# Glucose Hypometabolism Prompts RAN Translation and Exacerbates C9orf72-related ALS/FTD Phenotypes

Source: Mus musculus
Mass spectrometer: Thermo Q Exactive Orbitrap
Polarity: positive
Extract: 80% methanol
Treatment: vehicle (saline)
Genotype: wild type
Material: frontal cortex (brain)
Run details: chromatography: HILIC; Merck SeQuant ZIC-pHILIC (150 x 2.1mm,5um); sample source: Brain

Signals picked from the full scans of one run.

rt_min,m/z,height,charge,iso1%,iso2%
0.19,83.060,3.4e6,-,-,-
0.51,81.045,1.6e6,-,-,-
0.53,83.060,3.1e6,-,-,-
0.60,81.045,1.5e6,-,-,-
0.78,118.086,6.6e5,-,-,-
0.87,81.045,1.4e6,-,-,-
1.06,81.045,1.5e6,-,-,-
1.26,83.060,2.7e6,-,-,-
1.31,81.045,1.5e6,-,-,-
1.35,83.060,3.1e6,-,-,-
1.56,81.045,1.6e6,-,-,-
1.56,95.060,7.4e5,-,-,-
1.83,81.044,1.7e6,-,-,-
1.85,83.060,5.6e6,-,-,-
1.92,507.575,1.2e6,-,-,-
1.92,995.612,9.3e5,2,84,-
1.94,596.376,3.9e7,3,96,-
1.94,797.494,1.7e7,2,77,-
1.94,841.520,1.0e7,2,79,-
1.94,655.077,9.2e6,3,96,-
1.94,863.533,8.1e6,2,85,-
1.94,506.823,6.5e6,2,53,-
1.94,517.829,6.2e6,2,47,-
1.94,885.546,6.1e6,2,82,-
1.94,507.074,5.7e6,-,-,-
1.94,669.752,5.3e6,3,99,-
1.94,529.087,4.4e6,-,-,-
1.94,528.836,3.7e6,2,65,-
1.94,539.842,2.7e6,2,68,-
1.94,540.093,2.5e6,2,36,-
1.94,485.061,2.1e6,-,-,-
1.94,484.810,1.9e6,2,36,-
1.94,699.103,1.9e6,3,95,-
1.94,550.849,1.8e6,2,80,-
1.94,973.599,1.4e6,2,105,-
1.94,518.582,1.3e6,-,-,-
1.94,529.588,1.3e6,-,-,-
1.94,517.325,8.7e5,3,96,-
1.94,728.454,8.1e5,3,89,-
1.94,503.314,6.9e5,3,53,-
1.94,458.957,6.8e5,3,99,-
1.96,552.350,6.7e7,3,86,-
1.96,581.700,5.4e7,3,81,-
1.96,611.051,3.0e7,3,91,-
1.96,625.726,2.2e7,3,100,-
1.96,775.481,2.1e7,2,68,-
1.96,640.401,1.6e7,3,94,-
1.96,754.471,8.5e6,1,12,-
1.96,907.559,4.6e6,2,88,-
1.96,495.816,3.9e6,2,67,-
1.96,496.067,3.7e6,-,-,-
1.96,684.428,3.1e6,3,105,-
1.96,929.572,2.9e6,2,95,-
1.96,951.585,2.2e6,2,105,-
1.96,561.855,1.4e6,2,65,-
1.96,547.007,1.3e6,3,67,-
1.96,393.284,1.3e6,1,15,-
1.96,487.971,1.2e6,-,-,-
1.96,711.448,1.1e6,-,-,-
1.96,573.113,9.2e5,2,47,-
1.96,573.364,8.0e5,-,-,-
1.96,509.995,7.8e5,-,-,-
1.96,71.154,7.0e5,-,-,-
1.96,502.648,6.9e5,1,53,-
1.96,620.384,6.5e5,-,-,-
1.96,679.416,6.1e5,-,-,-
1.98,522.999,7.7e7,3,78,-
1.98,508.324,7.3e7,3,74,-
1.98,537.674,7.1e7,3,83,-
1.98,567.025,6.1e7,3,81,-
1.98,493.983,4.8e7,3,46,-
1.98,819.507,1.3e7,2,80,-
1.98,754.973,3.8e6,1,11,-
1.98,713.779,9.6e5,3,106,-
1.98,86.163,9.4e5,-,-,-
1.98,532.000,8.2e5,3,103,-
1.98,88.609,6.8e5,-,-,-
1.98,71.192,6.5e5,-,-,-
1.98,443.946,6.4e5,3,96,-
2.00,518.080,4.8e6,-,-,-
2.00,710.947,3.1e6,-,-,-
2.00,551.100,1.5e6,-,-,-
2.00,473.296,1.0e6,2,33,-
2.02,478.973,5.7e7,3,74,-
2.02,731.455,2.6e7,2,67,-
2.02,458.622,1.8e6,-,-,-
2.02,496.568,1.7e6,-,-,-
2.02,81.271,1.3e6,-,-,-
2.02,76.435,1.0e6,-,-,-
2.02,78.881,1.0e6,-,-,-
2.02,777.488,9.4e5,-,-,-
2.02,843.526,8.8e5,-,-,-
2.02,83.773,8.6e5,-,-,-
2.02,81.327,8.3e5,-,-,-
2.02,799.500,7.8e5,-,-,-
2.02,86.219,6.9e5,-,-,-
2.04,493.648,6.4e7,1,11,-
2.04,464.298,4.6e7,3,69,-
2.04,643.403,3.8e7,2,62,-
2.04,665.416,3.5e7,2,64,-
